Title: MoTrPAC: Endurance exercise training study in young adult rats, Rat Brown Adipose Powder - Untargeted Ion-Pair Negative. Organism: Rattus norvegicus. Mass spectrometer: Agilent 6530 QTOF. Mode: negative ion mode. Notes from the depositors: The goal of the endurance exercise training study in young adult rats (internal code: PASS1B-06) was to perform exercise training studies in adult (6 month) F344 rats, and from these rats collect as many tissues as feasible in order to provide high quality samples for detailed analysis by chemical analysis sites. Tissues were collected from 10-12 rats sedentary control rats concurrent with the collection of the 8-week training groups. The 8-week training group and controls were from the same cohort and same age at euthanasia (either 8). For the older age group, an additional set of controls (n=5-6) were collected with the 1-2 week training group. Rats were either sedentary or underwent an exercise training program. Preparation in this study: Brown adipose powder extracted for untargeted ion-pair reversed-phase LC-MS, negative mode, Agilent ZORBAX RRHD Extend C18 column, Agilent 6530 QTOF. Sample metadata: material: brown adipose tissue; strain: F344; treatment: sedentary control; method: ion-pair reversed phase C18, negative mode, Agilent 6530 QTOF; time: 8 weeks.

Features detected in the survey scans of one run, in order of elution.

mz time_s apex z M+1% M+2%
368.920 9 3.2e3 - - -
558.951 16 2.5e3 - - -
532.922 18 2.9e3 - - -
432.950 19 2.1e3 - - -
640.955 22 2.1e3 - - -
658.940 25 2.0e3 - - -
618.921 32 2.5e3 - - -
412.935 32 2.3e3 - - -
574.948 33 2.5e3 - - -
492.952 35 2.3e3 - - -
494.934 45 2.2e3 - - -
358.964 45 2.2e3 - - -
545.004 45 2.1e3 - - -
370.921 49 2.0e3 - - -
464.987 50 2.1e3 - - -
700.928 54 2.0e3 - - -
318.978 55 2.6e3 - - -
458.969 55 2.1e3 - - -
534.921 56 3.5e3 - - -
216.854 58 4.4e3 - - -
1037.932 58 3.1e3 - - -
465.020 61 1.0e4 - - -
902.952 61 4.4e3 - - -
382.016 61 4.2e3 - - -
918.925 61 3.7e3 - - -
1038.932 61 3.3e3 - - -
656.938 61 2.9e3 - - -
1163.956 62 4.3e3 - - -
820.947 62 4.0e3 - - -
738.945 62 3.3e3 - - -
983.971 62 2.9e3 - - -
772.940 63 5.0e3 - - -
396.993 63 4.9e3 - - -
1004.974 63 4.5e3 - - -
839.972 63 4.0e3 - - -
1075.464 63 2.2e3 - - -
936.950 64 7.1e3 - - -
870.920 64 3.4e3 - - -
999.949 65 5.1e3 - - -
1171.942 65 5.1e3 - - -
1189.421 65 4.1e3 - - -
783.038 65 4.1e3 - - -
767.063 65 3.7e3 - - -
1057.429 65 3.6e3 - - -
1041.452 65 3.4e3 1 99 -
1009.436 65 2.9e3 - - -
1082.456 65 2.9e3 1 101 -
1001.947 65 2.7e3 - - -
1124.458 65 2.5e3 - - -
1061.001 65 2.4e3 - - -
924.864 66 1.1e4 - - -
1104.851 66 1.0e4 - - -
896.913 66 1.0e4 - - -
254.977 66 9.8e3 - - -
618.948 66 9.5e3 - - -
1008.926 66 9.0e3 - - -
700.953 66 8.8e3 - - -
1089.937 66 8.6e3 - - -
814.908 66 8.5e3 - - -
716.928 66 8.2e3 - - -
744.878 66 7.4e3 - - -
1048.939 66 7.3e3 1 86 -
1147.921 66 7.3e3 1 67 -
1098.926 66 7.3e3 1 57 -
1092.875 66 7.1e3 - - -
1065.914 66 6.9e3 - - -
1016.919 66 6.6e3 1 48 -
1187.916 66 6.5e3 2 80 -
1195.915 66 6.5e3 1 102 -
550.916 66 6.5e3 - - -
1130.940 66 6.5e3 1 93 64
1146.924 66 6.3e3 - - -
926.862 66 6.3e3 - - -
1174.882 66 6.2e3 - - -
912.888 66 6.2e3 - - -
1179.934 66 6.2e3 1 108 70
1064.918 66 5.7e3 - - -
1007.931 66 5.7e3 - - -
1097.931 66 5.6e3 - - -
1163.896 66 5.5e3 - - -
1015.924 66 5.5e3 - - -
224.030 66 5.2e3 - - -
1081.951 66 5.1e3 - - -
634.923 66 5.1e3 - - -
648.896 66 5.0e3 - - -
227.109 66 5.0e3 - - -
586.001 66 4.9e3 - - -
1022.846 66 4.8e3 - - -
966.935 66 4.8e3 1 84 -
1113.909 66 4.7e3 - - -
1010.869 66 4.6e3 - - -
1099.432 66 4.5e3 2 92 -
1155.408 66 4.3e3 - - -
1139.432 66 4.3e3 1 99 -
732.903 66 4.1e3 - - -
1090.442 66 4.0e3 1 94 -
865.043 66 4.0e3 - - -
1033.958 66 3.9e3 - - -
881.017 66 3.9e3 - - -
520.971 66 3.8e3 - - -
1148.426 66 3.7e3 2 132 -
1024.842 66 3.7e3 - - -
536.941 66 3.6e3 - - -
830.883 66 3.6e3 - - -
669.085 66 3.6e3 - - -
603.054 66 3.4e3 - - -
1098.431 66 3.3e3 - - -
978.999 66 3.2e3 - - -
1049.440 66 3.2e3 2 199 -
1008.439 66 2.8e3 - - -
918.940 66 2.7e3 - - -
1000.451 66 2.5e3 1 91 -
406.016 66 2.1e3 - - -
765.987 67 7.2e3 - - -
685.059 67 4.4e3 - - -
1131.445 67 3.6e3 2 166 -
950.958 67 3.5e3 - - -
701.033 67 3.4e3 - - -
1173.444 67 3.4e3 - - -
1180.436 67 3.2e3 2 208 -
963.022 67 3.0e3 - - -
521.049 67 2.9e3 - - -
849.070 67 2.7e3 - - -
1045.027 67 2.6e3 - - -
947.048 67 2.6e3 - - -
799.012 68 3.1e3 - - -
587.080 68 2.9e3 - - -
116.929 71 5.5e3 - - -
1107.642 72 6.0e3 - - -
74.026 73 3.5e3 - - -
402.165 74 1.0e4 - - -
325.126 74 5.8e3 - - -
361.138 74 4.8e3 - - -
375.154 74 4.5e3 - - -
471.151 74 4.3e3 - - -
304.071 74 3.3e3 - - -
286.979 74 2.8e3 - - -
875.212 75 6.6e3 - - -
1000.227 75 6.4e3 - - -
339.063 75 5.4e3 - - -
971.207 75 5.1e3 - - -
846.192 75 4.5e3 - - -
714.107 76 1.1e4 - - -
1186.635 76 9.6e3 1 116 -
633.135 76 8.6e3 - - -
1124.629 76 7.7e3 1 101 -
503.046 76 4.5e3 - - -
771.060 76 2.7e3 - - -
896.077 76 2.6e3 - - -
1010.176 76 2.6e3 - - -
223.933 76 2.2e3 - - -
1146.105 76 2.2e3 - - -
646.048 76 2.0e3 - - -
1123.255 77 4.1e3 - - -
394.104 77 2.9e3 - - -
998.240 77 2.8e3 - - -
81.954 77 2.1e3 - - -
872.213 78 5.9e3 - - -
845.175 78 4.0e3 - - -
1017.272 79 9.1e3 - - -
487.150 79 5.5e3 - - -
595.148 79 3.1e3 - - -
521.033 79 2.6e3 - - -
286.060 79 2.6e3 - - -
396.120 80 7.1e3 - - -
426.132 80 6.9e3 - - -
387.166 80 5.9e3 - - -
271.005 80 5.8e3 - - -
964.306 80 5.2e3 - - -
334.082 80 4.8e3 - - -
118.052 80 4.8e3 - - -
1045.007 80 4.5e3 - - -
767.245 80 4.4e3 - - -
839.293 80 4.0e3 1 58 -
310.126 80 3.7e3 - - -
773.300 80 3.3e3 - - -
89.026 80 2.2e3 - - -
174.090 80 2.2e3 - - -
478.111 81 5.6e3 - - -
309.102 81 4.4e3 - - -
189.089 81 3.4e3 - - -
345.098 81 3.2e3 - - -
157.038 81 2.2e3 - - -
283.114 81 2.0e3 - - -
114.057 82 4.8e3 - - -
411.096 82 2.4e3 - - -
98.008 83 7.4e3 - - -
536.164 83 3.4e3 - - -
169.008 83 3.0e3 - - -
139.985 83 2.8e3 - - -
346.017 83 2.4e3 - - -
598.189 84 1.1e4 - - -
173.094 84 6.5e3 - - -
827.275 84 4.8e3 - - -
280.141 84 4.5e3 - - -
307.075 84 3.7e3 - - -
310.028 84 3.7e3 - - -
391.084 84 2.1e3 - - -
299.138 85 7.6e3 1 24 -
211.002 85 6.0e3 - - -
168.044 85 5.6e3 - - -
121.089 85 5.4e3 - - -
693.185 85 4.8e3 - - -
510.119 85 4.5e3 - - -
352.022 85 3.2e3 - - -
448.093 85 2.7e3 - - -
506.144 85 2.5e3 - - -
735.234 85 2.5e3 - - -
416.143 85 2.2e3 - - -
103.041 85 2.1e3 - - -
545.211 85 2.0e3 - - -
255.133 86 1.0e4 1 16 -
173.010 86 6.1e3 - - -
406.150 86 5.9e3 - - -
59.015 86 5.8e3 - - -
359.158 86 5.2e3 - - -
349.092 86 5.0e3 - - -
412.118 86 4.8e3 - - -
383.098 86 4.6e3 - - -
388.176 86 4.1e3 - - -
296.135 86 3.9e3 - - -
346.057 86 3.2e3 - - -
142.999 86 3.2e3 - - -
129.020 86 3.1e3 - - -
788.184 86 2.7e3 - - -
615.088 86 2.5e3 - - -
289.070 86 2.5e3 - - -
260.150 86 2.4e3 - - -
351.092 86 2.3e3 - - -
982.992 86 2.2e3 - - -
243.063 87 4.8e3 - - -
413.122 87 4.7e3 - - -
418.136 87 4.1e3 1 34 -
99.009 87 3.9e3 - - -
130.945 87 3.7e3 - - -
488.152 87 3.5e3 - - -
611.145 87 3.3e3 1 43 -
112.988 87 3.1e3 - - -
295.047 87 2.7e3 - - -
442.074 87 2.6e3 - - -
313.011 87 2.4e3 - - -
337.137 87 2.2e3 - - -
393.194 87 2.1e3 - - -
434.106 87 2.1e3 - - -
343.162 87 2.1e3 - - -
294.029 87 2.1e3 - - -
320.076 87 2.0e3 - - -
279.074 88 1.1e4 1 22 7
198.075 88 8.0e3 - - -
331.119 88 6.2e3 - - -
361.077 88 3.1e3 - - -
494.121 88 2.2e3 - - -
495.127 88 2.1e3 - - -
274.061 89 7.1e3 1 17 -
355.060 89 4.6e3 - - -
232.013 89 2.3e3 - - -
643.066 89 2.2e3 - - -
292.034 90 4.1e3 - - -
356.066 90 4.1e3 1 22 -
431.095 90 3.6e3 - - -
287.008 90 3.3e3 - - -
456.038 90 3.0e3 - - -
438.070 90 2.5e3 - - -
436.058 90 2.4e3 - - -
377.043 91 3.6e3 - - -
806.068 91 2.1e3 - - -
314.028 93 4.6e3 - - -
647.163 93 3.0e3 1 26 -
649.079 93 2.5e3 - - -
464.097 94 6.9e3 - - -
669.144 94 2.4e3 - - -
605.116 95 4.8e3 1 26 -
627.097 95 4.3e3 - - -
486.079 95 3.9e3 - - -
768.116 95 3.2e3 1 24 -
318.985 95 2.5e3 - - -
304.017 95 2.5e3 - - -
810.163 95 2.5e3 - - -
790.097 95 2.3e3 - - -
287.006 95 2.2e3 - - -
281.031 96 8.4e3 1 11 -
400.982 96 5.0e3 - - -
222.015 96 4.1e3 - - -
385.015 96 2.9e3 - - -
909.135 96 2.5e3 - - -
274.022 96 2.2e3 - - -
931.118 96 2.2e3 - - -
444.033 97 6.7e3 - - -
379.000 97 3.7e3 - - -
460.002 97 3.6e3 1 43 -
466.014 97 3.2e3 - - -
623.003 97 2.6e3 - - -
601.019 97 2.5e3 - - -
481.986 97 2.4e3 - - -
255.953 98 2.9e3 - - -
585.051 98 2.6e3 - - -
764.021 98 2.4e3 - - -
726.069 98 2.3e3 - - -
615.087 98 2.2e3 - - -
748.052 98 2.1e3 - - -
383.098 99 4.5e3 - - -
474.140 99 3.6e3 - - -
239.938 99 3.0e3 - - -
337.956 99 2.7e3 - - -
333.121 99 2.6e3 - - -
422.966 99 2.5e3 - - -
319.984 100 6.0e3 - - -
298.002 100 3.3e3 - - -
477.973 100 2.8e3 - - -
367.101 100 2.2e3 - - -
401.986 102 3.5e3 - - -
243.066 103 3.5e3 - - -
351.013 103 2.4e3 - - -
390.971 103 2.2e3 - - -
245.030 104 4.3e3 - - -
269.010 104 2.7e3 - - -
286.982 104 2.3e3 - - -
308.966 104 2.3e3 - - -
311.046 105 4.8e3 - - -
282.053 105 4.4e3 - - -
193.023 105 4.1e3 - - -
358.038 105 2.3e3 - - -
393.049 105 2.3e3 - - -
195.998 105 2.3e3 - - -
293.004 105 2.2e3 - - -
409.014 105 2.2e3 - - -
450.985 105 2.1e3 - - -
211.002 106 6.1e3 - - -
491.019 107 2.6e3 - - -
571.019 107 2.4e3 - - -
584.067 107 2.1e3 - - -
580.048 107 2.1e3 - - -
477.065 108 7.7e3 1 20 17
324.006 108 5.5e3 - - -
233.022 108 4.4e3 - - -
328.108 108 4.3e3 - - -
413.036 108 4.2e3 - - -
401.079 108 4.1e3 - - -
481.994 108 3.9e3 - - -
408.006 108 3.7e3 - - -
566.095 108 3.0e3 - - -
483.081 108 3.0e3 - - -
653.024 108 2.7e3 - - -
415.035 108 2.4e3 - - -
661.045 108 2.3e3 - - -
567.002 108 2.1e3 - - -
375.134 109 9.6e3 1 17 -
470.039 109 9.4e3 1 17 14
395.063 109 7.4e3 - - -
406.010 109 6.4e3 - - -
552.043 109 5.1e3 1 41 -
559.068 109 5.0e3 - - -
312.050 109 4.3e3 - - -
563.999 109 4.2e3 1 38 66
295.040 109 4.2e3 - - -
495.038 109 4.0e3 1 45 68
394.053 109 4.0e3 - - -
577.041 109 4.0e3 - - -
263.985 109 3.2e3 - - -
287.961 109 2.8e3 - - -
663.974 109 2.5e3 - - -
469.032 109 2.4e3 - - -
659.044 109 2.4e3 - - -
573.020 109 2.3e3 - - -
208.985 109 2.3e3 - - -
572.014 109 2.2e3 - - -
115.921 109 2.1e3 - - -
453.029 109 2.1e3 - - -
226.084 110 1.0e4 1 17 -
488.011 110 5.3e3 1 28 61
563.995 110 5.1e3 1 31 55
464.020 110 3.9e3 - - -
476.058 110 3.6e3 - - -
646.000 110 3.5e3 - - -
628.027 110 3.2e3 - - -
61.989 110 2.5e3 - - -
486.011 110 2.5e3 - - -
523.979 110 2.2e3 - - -
579.039 110 2.1e3 - - -
655.025 110 2.1e3 - - -
570.014 111 4.7e3 - - -
546.024 111 4.3e3 - - -
326.002 111 3.4e3 - - -
206.011 111 2.9e3 - - -
652.016 111 2.5e3 - - -
728.005 111 2.4e3 - - -
599.964 111 2.2e3 - - -
286.105 111 2.2e3 - - -
634.043 111 2.1e3 - - -
648.000 111 2.0e3 - - -
146.966 112 3.2e3 - - -
316.979 113 6.5e3 - - -
143.992 113 4.2e3 - - -
483.988 113 3.3e3 - - -
496.960 113 2.2e3 - - -
305.024 114 4.0e3 - - -
374.927 114 2.3e3 - - -
398.982 115 9.0e3 - - -
558.968 115 5.1e3 1 49 -
720.976 115 3.6e3 - - -
